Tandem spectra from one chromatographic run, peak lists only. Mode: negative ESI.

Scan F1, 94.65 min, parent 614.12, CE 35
> 50 %: [569.94 / 595.74 / 596.53 / 604.43 / 613.79]
20–50 %: [373.12 / 546.51 / 553.26 / 554.34 / 559.37 / 567.51 / 577.28 / 597.66]
5–20 %: [284.44 / 341.34 / 413.39 / 440.52 / 456.44 / 457.28 / 539.05 / 548.40 / 605.94]

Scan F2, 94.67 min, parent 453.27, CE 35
> 50 %: [407.37]
≤ 5 %: [434.97]

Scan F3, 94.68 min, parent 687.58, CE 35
> 50 %: [641.78]
≤ 5 %: [297.14 / 455.84 / 565.24 / 579.85 / 583.66 / 615.67 / 618.86 / 643.71 / 653.55 / 669.05 / 671.38 / 672.37 / 685.42 / 687.63]

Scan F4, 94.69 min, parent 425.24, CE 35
> 50 %: [407.41]
20–50 %: [353.23 / 379.39 / 381.10 / 406.55]
5–20 %: [137.06 / 241.23 / 320.61 / 335.32 / 339.35 / 341.14 / 363.55 / 365.10 / 367.38 / 371.06 / 408.18]
≤ 5 %: [157.01 / 255.08 / 357.31 / 381.71 / 389.42 / 392.25]

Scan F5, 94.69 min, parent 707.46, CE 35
> 50 %: [279.22]
20–50 %: [277.17 / 688.77]
5–20 %: [268.89 / 429.20 / 447.42 / 506.31 / 571.57 / 590.57 / 661.16 / 663.11 / 665.33 / 671.82 / 689.61 / 690.49 / 699.06]
≤ 5 %: [439.39 / 445.49 / 653.29 / 666.89 / 671.22 / 680.22]

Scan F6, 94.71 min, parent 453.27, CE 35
> 50 %: [407.34]
5–20 %: [435.08]
≤ 5 %: [408.07]

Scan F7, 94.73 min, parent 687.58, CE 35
> 50 %: [641.67]
≤ 5 %: [339.64 / 343.05 / 380.00 / 467.25 / 468.28 / 529.12 / 546.72 / 563.69 / 565.81 / 613.25 / 621.72 / 627.51 / 642.64 / 649.58 / 651.26 / 652.99 / 655.82 / 666.95 / 669.60 / 670.96 / 678.22]

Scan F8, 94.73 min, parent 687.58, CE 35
> 50 %: [642.30 / 642.90]
5–20 %: [343.16 / 581.17 / 621.14 / 645.43 / 670.39]
≤ 5 %: [311.05 / 492.11 / 508.53 / 548.26 / 592.21 / 599.29 / 622.72 / 633.40 / 652.87 / 669.40 / 671.22 / 673.31 / 680.61 / 682.00 / 687.72]

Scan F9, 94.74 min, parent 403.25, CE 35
> 50 %: [339.41 / 385.41 / 387.37]
20–50 %: [359.10 / 384.67]
5–20 %: [148.84 / 171.21 / 261.04 / 309.52 / 312.83 / 340.92 / 343.04 / 357.08 / 367.08]
≤ 5 %: [134.86 / 231.15 / 232.67 / 299.30 / 328.95 / 345.19 / 375.27 / 386.23]

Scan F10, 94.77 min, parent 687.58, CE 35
> 50 %: [641.81]
≤ 5 %: [325.86 / 432.90 / 615.63 / 642.87 / 646.27 / 651.15 / 670.01 / 671.07 / 672.10 / 678.02 / 687.25]

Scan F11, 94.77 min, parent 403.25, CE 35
> 50 %: [385.18 / 387.36]
20–50 %: [339.44]
5–20 %: [145.19 / 148.95 / 152.93 / 312.16 / 317.30 / 341.08 / 357.35 / 359.10 / 360.67 / 372.64 / 386.14]
≤ 5 %: [134.99 / 213.08 / 229.32 / 233.22 / 281.30 / 318.07 / 359.92 / 365.25]

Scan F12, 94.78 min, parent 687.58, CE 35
> 50 %: [642.85]
20–50 %: [642.05]
5–20 %: [574.40 / 581.28 / 644.68 / 665.36 / 670.35 / 672.23 / 687.60]
≤ 5 %: [347.03 / 368.55 / 417.21 / 560.34 / 591.97 / 604.17 / 606.15 / 628.72 / 633.22 / 671.28 / 672.83 / 673.44 / 679.23]

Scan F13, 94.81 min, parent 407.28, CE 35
> 50 %: [389.35]
5–20 %: [343.37]
≤ 5 %: [329.41]

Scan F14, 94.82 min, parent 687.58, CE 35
> 50 %: [642.59]
5–20 %: [580.93 / 620.24 / 648.17 / 666.68 / 670.20 / 672.30]
≤ 5 %: [298.21 / 355.35 / 436.08 / 584.32 / 607.33 / 614.31 / 627.53 / 628.63 / 643.37 / 645.18 / 651.72 / 660.42 / 670.94 / 673.08 / 678.94]

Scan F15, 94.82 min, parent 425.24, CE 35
> 50 %: [407.55]
20–50 %: [353.37 / 381.33 / 388.95 / 405.24]
5–20 %: [207.17 / 241.85 / 341.34 / 362.80 / 364.64 / 379.26 / 380.63 / 397.22 / 406.93]
≤ 5 %: [142.95 / 183.22 / 186.99 / 263.10 / 335.20 / 337.40 / 339.53 / 416.31]

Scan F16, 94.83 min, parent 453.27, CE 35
> 50 %: [408.37]
20–50 %: [407.54]
5–20 %: [436.04]
≤ 5 %: [200.97 / 409.06 / 410.23 / 437.01]

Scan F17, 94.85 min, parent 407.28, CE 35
> 50 %: [389.37]
5–20 %: [343.26]
≤ 5 %: [329.42 / 360.93]

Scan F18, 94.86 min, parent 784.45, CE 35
> 50 %: [454.24]
20–50 %: [455.29]
5–20 %: [748.74 / 749.75 / 767.19]
≤ 5 %: [280.21 / 405.81 / 439.74 / 456.67 / 530.62 / 581.98 / 611.31 / 700.90 / 703.38 / 739.48 / 741.71 / 763.43]

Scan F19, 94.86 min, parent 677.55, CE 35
> 50 %: [613.06 / 659.24]
20–50 %: [609.43 / 631.34 / 660.30]
5–20 %: [271.44 / 293.16 / 393.16 / 409.15 / 443.34 / 608.13 / 621.49 / 623.82 / 633.98 / 635.38 / 641.31 / 649.26 / 677.48]
≤ 5 %: [229.30 / 297.48 / 467.40 / 573.14]

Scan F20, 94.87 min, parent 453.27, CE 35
> 50 %: [408.38]
5–20 %: [407.39 / 436.29]
≤ 5 %: [200.96 / 397.05 / 409.15 / 418.06 / 435.63]

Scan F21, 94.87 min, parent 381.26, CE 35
> 50 %: [337.04 / 363.12]
20–50 %: [320.99 / 323.32 / 345.28]
5–20 %: [119.02 / 168.78 / 213.01 / 221.45 / 231.04 / 253.01 / 259.31 / 269.20 / 282.81 / 287.29 / 300.20 / 313.31 / 335.09 / 343.35 / 363.87 / 371.96 / 381.24]

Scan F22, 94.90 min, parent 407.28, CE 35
> 50 %: [389.37]
5–20 %: [343.28]
≤ 5 %: [329.44 / 361.06 / 388.42]

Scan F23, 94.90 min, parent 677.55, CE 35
> 50 %: [659.20 / 660.01]
20–50 %: [441.05 / 507.25 / 593.12 / 605.20 / 613.15 / 633.23 / 650.37]
5–20 %: [273.24 / 351.15 / 407.44 / 472.39 / 517.57 / 567.24 / 603.70 / 609.33 / 623.71 / 630.77 / 631.66 / 633.85 / 677.77]

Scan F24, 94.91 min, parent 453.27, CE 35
> 50 %: [408.38]
5–20 %: [407.68 / 436.15]
≤ 5 %: [200.86 / 385.85 / 410.36 / 419.19 / 435.43]

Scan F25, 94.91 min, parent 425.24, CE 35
> 50 %: [407.46]
20–50 %: [335.58 / 353.31 / 371.05 / 379.21 / 381.32 / 388.99 / 406.73]
5–20 %: [129.12 / 179.09 / 267.28 / 295.29 / 321.26 / 327.36 / 337.47 / 339.39 / 363.51 / 380.64 / 390.33 / 397.25 / 405.13 / 408.15]

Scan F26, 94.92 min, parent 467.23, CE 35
> 50 %: [449.37]
20–50 %: [450.38]
≤ 5 %: [213.19 / 405.55 / 420.60 / 421.48 / 423.25 / 448.26 / 451.44 / 452.46]

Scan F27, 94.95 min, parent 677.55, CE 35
> 50 %: [613.21 / 619.58 / 631.35 / 659.55 / 660.22]
20–50 %: [405.46 / 538.39 / 572.85 / 580.34 / 589.51 / 621.74 / 633.59 / 634.31 / 635.82 / 636.88 / 653.20 / 668.22]
5–20 %: [493.41 / 615.60 / 616.73 / 641.52 / 677.94]

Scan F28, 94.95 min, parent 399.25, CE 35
> 50 %: [381.96]
20–50 %: [363.98 / 381.23]
5–20 %: [343.45 / 345.18]
≤ 5 %: [251.18 / 278.25 / 303.73 / 313.24 / 325.42 / 327.37 / 330.28 / 353.48 / 354.59 / 355.31 / 356.40 / 362.83 / 369.52 / 371.39 / 395.30]

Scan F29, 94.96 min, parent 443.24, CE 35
> 50 %: [271.29 / 381.02 / 426.94]
5–20 %: [277.28 / 297.56 / 315.12 / 327.47 / 331.24 / 353.45 / 355.35 / 387.21 / 388.42 / 389.27 / 391.51 / 399.20 / 401.23 / 409.27 / 428.07]
≤ 5 %: [173.08 / 235.38 / 279.10 / 299.25]

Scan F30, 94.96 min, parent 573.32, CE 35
> 50 %: [519.56]
20–50 %: [555.16]
5–20 %: [529.14]
≤ 5 %: [211.24 / 406.53 / 447.35 / 488.90 / 499.34 / 501.37 / 511.45 / 517.83 / 527.30 / 535.31 / 537.64 / 556.05 / 556.87]

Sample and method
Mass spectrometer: LTQ-FT (Thermo Fisher Scientific)
Sample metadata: blank or medium control
Project: LC-MS analysis of parsley
